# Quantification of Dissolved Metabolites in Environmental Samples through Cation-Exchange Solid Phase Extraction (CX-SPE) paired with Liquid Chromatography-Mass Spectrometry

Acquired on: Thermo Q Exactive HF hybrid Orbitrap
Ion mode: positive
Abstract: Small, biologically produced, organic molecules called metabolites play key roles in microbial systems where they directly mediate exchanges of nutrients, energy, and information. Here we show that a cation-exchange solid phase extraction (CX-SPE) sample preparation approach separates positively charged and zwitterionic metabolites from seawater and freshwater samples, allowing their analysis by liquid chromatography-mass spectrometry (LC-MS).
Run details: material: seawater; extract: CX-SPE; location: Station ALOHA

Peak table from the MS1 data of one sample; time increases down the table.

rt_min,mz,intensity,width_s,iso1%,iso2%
12.04,93.034,1.6e4,78,-,-
12.07,176.103,9.9e4,17,-,-
12.07,278.903,9.3e4,70,-,-
12.07,198.085,6.4e4,15,-,-
12.07,400.888,5.6e4,72,-,-
12.07,178.009,4.5e4,16,-,-
12.07,245.079,3.9e4,188,-,-
12.07,356.881,3.8e4,45,-,-
12.07,587.751,2.6e4,40,-,-
12.07,230.150,2.3e4,184,-,-
12.07,432.238,1.7e4,99,-,-
12.09,134.045,1.0e5,16,-,-
12.09,199.991,3.0e4,15,-,-
12.09,88.040,2.6e4,17,-,-
12.09,438.830,1.6e4,17,-,-
12.13,218.936,7.3e4,71,-,-
12.13,133.063,1.7e4,11,-,-
12.13,222.950,1.7e4,16,-,-
12.15,140.959,6.3e4,113,-,-
12.15,396.917,2.0e4,65,-,-
12.15,338.870,1.8e4,60,-,-
12.18,347.138,6.5e4,12,-,-
12.18,118.061,5.3e4,11,-,-
12.18,274.996,4.1e4,11,-,-
12.18,378.863,2.1e4,66,-,-
12.18,316.023,1.9e4,9,-,-
12.18,275.278,1.7e4,41,-,-
12.20,79.042,1.7e4,174,-,-
12.22,113.108,1.2e5,5,-,-
12.22,99.092,6.8e4,6,-,-
12.22,114.103,5.3e4,4,-,-
12.22,102.067,4.8e4,7,-,-
12.22,141.074,3.7e4,5,-,-
12.22,130.098,3.1e4,5,-,-
12.22,154.134,2.3e4,7,-,-
12.22,139.098,2.2e4,43,-,-
12.22,144.113,2.2e4,4,-,-
12.22,128.118,2.2e4,10,-,-
12.22,141.983,2.1e4,183,-,-
12.22,124.100,2.1e4,16,-,-
12.22,137.082,1.9e4,13,-,-
12.22,100.051,1.9e4,30,-,-
12.22,131.118,1.8e4,21,-,-
12.22,169.109,1.7e4,5,-,-
12.22,186.953,1.6e4,33,-,-
12.23,201.033,8.0e4,10,-,-
12.23,239.149,1.6e4,213,-,-
12.28,161.092,1.9e4,28,-,-
12.28,223.015,1.6e4,9,-,-
12.33,152.118,2.7e4,15,-,-
12.33,106.066,2.5e4,14,-,-
12.33,156.113,1.8e4,11,-,-
12.35,70.066,1.1e5,24,-,-
12.35,96.056,7.6e4,10,-,-
12.35,112.062,7.0e4,9,-,-
12.35,120.056,4.3e4,16,-,-
12.35,144.081,2.9e4,11,-,-
12.35,179.012,2.4e4,12,-,-
12.35,120.081,2.3e4,17,-,-
12.35,108.045,2.3e4,19,-,-
12.35,108.081,2.2e4,92,-,-
12.35,97.051,2.0e4,30,-,-
12.35,84.081,1.7e4,73,-,-
12.35,134.097,1.7e4,32,-,-
12.35,140.143,1.6e4,25,-,-
12.37,106.053,3.8e4,99,-,-
12.37,382.877,2.1e4,180,-,-
12.37,219.098,1.7e4,8,-,-
12.38,294.952,5.2e4,227,-,-
12.38,322.867,2.0e4,66,-,-
12.38,340.042,1.8e4,21,-,-
12.40,296.918,1.9e4,48,-,-
12.40,276.895,1.9e4,70,-,-
12.40,416.374,1.7e4,64,-,-
12.40,184.920,1.6e4,32,-,-
12.41,180.982,1.7e4,38,-,-
12.51,176.067,5.4e4,13,-,-
12.51,402.016,2.6e4,20,-,-
12.53,157.134,2.1e4,109,-,-
12.54,318.900,1.8e4,29,-,-
12.54,130.061,1.8e4,32,-,-
12.56,402.884,1.6e4,42,-,-
12.61,187.006,2.1e4,22,-,-
12.61,214.127,2.0e4,33,-,-
12.66,588.233,9.2e4,11,-,-
12.66,483.110,8.3e4,11,-,-
12.66,435.105,7.6e4,13,-,-
12.66,461.128,7.4e4,11,-,-
12.66,337.153,3.8e4,11,-,-
12.66,204.033,3.6e4,23,-,-
12.66,379.150,3.5e4,12,-,-
12.66,437.101,2.9e4,13,-,-
12.66,457.087,2.6e4,8,-,-
12.66,505.092,2.5e4,9,-,-
12.66,477.104,1.7e4,6,-,-
12.66,150.091,1.7e4,82,-,-
12.67,89.042,2.0e4,10,-,-
12.69,371.187,1.2e5,12,-,-
12.69,398.125,2.8e4,12,-,-
12.70,393.120,5.8e4,10,-,-
